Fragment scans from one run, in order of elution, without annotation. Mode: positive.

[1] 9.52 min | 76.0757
58.0655 100
59.0735 63
76.0759 31

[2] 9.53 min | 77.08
59.0689 100
60.0767 67
77.0790 33
58.0655 2

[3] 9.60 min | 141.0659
81.0448 100
123.0547 91
95.0601 42
141.0654 21
68.0498 7
54.0342 4
99.0549 3

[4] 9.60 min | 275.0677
234.0770 100
144.1028 39
144.9929 35
85.0285 31
132.1025 7
90.9703 6
55.9718 6
72.9797 6

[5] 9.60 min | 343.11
132.0449 100
104.0490 21
150.0548 10
53.0390 3

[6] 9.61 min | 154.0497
154.0503 100
126.0553 40
109.0525 20
92.0497 13
108.0442 13
80.0491 9
53.0389 5
136.0392 3
113.0430 1
112.0386 1

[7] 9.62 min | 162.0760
126.0552 100
144.0650 46
98.0601 33
55.0183 15
70.0289 12
101.0231 11
62.0602 9
73.0284 6
55.0544 6
162.0764 6
116.0709 5
70.0648 4

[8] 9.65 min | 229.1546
229.1533 100
70.0651 56
142.0867 28
58.0653 9
96.0811 8
60.0811 7
114.0554 4
68.0497 3
114.0911 3
98.0601 2
124.0762 2

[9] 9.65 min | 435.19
259.0958 100
181.0711 51
157.0720 18
199.0833 11
124.0500 8
142.0609 6
138.0663 4
69.0451 3
72.0556 2
55.0292 2

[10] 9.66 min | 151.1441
76.0759 100
58.0656 29
59.0731 24

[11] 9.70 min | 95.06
53.9977 100
95.0600 69
54.0342 62
68.0496 7
73.1017 3

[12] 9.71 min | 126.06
84.0444 100
109.0396 71
120.1488 13
96.9261 13

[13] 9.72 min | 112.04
112.0397 100
95.0364 68
95.0601 18
67.0420 5
68.0257 3
70.0288 2

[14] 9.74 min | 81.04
54.0343 100
53.9977 31
71.9257 3
72.9312 3

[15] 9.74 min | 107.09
59.0689 100
107.0897 73
58.0652 36
90.0872 11
89.0786 8

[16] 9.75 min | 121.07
59.0687 100
121.0695 53
58.0655 36
103.0584 8
104.0660 7

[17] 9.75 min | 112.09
95.0362 100
95.0599 21
67.0418 8
68.0257 4
70.0287 3

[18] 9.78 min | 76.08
58.0655 100
59.0730 64

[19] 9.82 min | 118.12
58.0656 100
59.0731 61

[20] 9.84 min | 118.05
58.0655 100
59.0734 57

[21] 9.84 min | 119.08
59.0687 100
58.0656 72
60.0766 56
59.0730 38

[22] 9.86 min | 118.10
58.0656 100
59.0731 69

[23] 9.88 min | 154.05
154.0503 100
126.0554 38
109.0526 21
113.0431 10
80.0492 10
108.0440 8
112.0396 5
68.0130 5
92.0496 5
136.0393 5
53.0389 4
96.0442 4
110.0597 3
96.0389 2
141.0416 1
95.0363 1
67.0419 1
115.1361 1

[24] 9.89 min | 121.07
61.0397 100
59.0687 56
121.0685 29
58.0655 22
104.0661 6
103.0583 3

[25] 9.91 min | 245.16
245.1598 100
70.0650 74
71.0606 49
158.0813 35
115.0870 21
116.0709 16
157.0983 15
71.0492 14
175.1076 12
72.0810 11
214.1200 9
112.0757 5
74.0238 5
172.1093 4
114.0923 4
203.1490 4
60.0447 3
88.0871 3
114.0657 2
88.0761 2
57.0447 2

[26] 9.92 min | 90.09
72.0811 100
90.0912 52
70.0650 11
56.0498 4

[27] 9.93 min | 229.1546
229.1532 100
70.0651 64
142.0865 30
58.0653 9
96.0810 8
60.0811 6
114.0554 5
96.0444 5
97.0476 4
118.0859 3
124.0761 2
114.0910 2
68.0496 2
59.0730 2

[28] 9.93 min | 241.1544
241.1531 100
58.0652 31
84.0811 14
70.0651 8
196.0964 5
128.1071 4
98.0960 2
144.1012 2
135.0082 2
56.9651 1
114.0552 1
168.1009 1

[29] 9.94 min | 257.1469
140.0678 100
74.0964 19
212.0952 10
257.1474 7
114.0888 2

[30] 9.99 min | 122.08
61.0398 100
62.0430 59
62.0370 37
58.0655 12

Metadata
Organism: Homo sapiens
Instrument: Q Exactive
Sample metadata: clinical group: resistant hypertension patients; smoking: Smoker; material: urine; method: pHILIC, Q Exactive, positive mode MS/MS; extract: chloroform/methanol/water (1:3:1)
Study: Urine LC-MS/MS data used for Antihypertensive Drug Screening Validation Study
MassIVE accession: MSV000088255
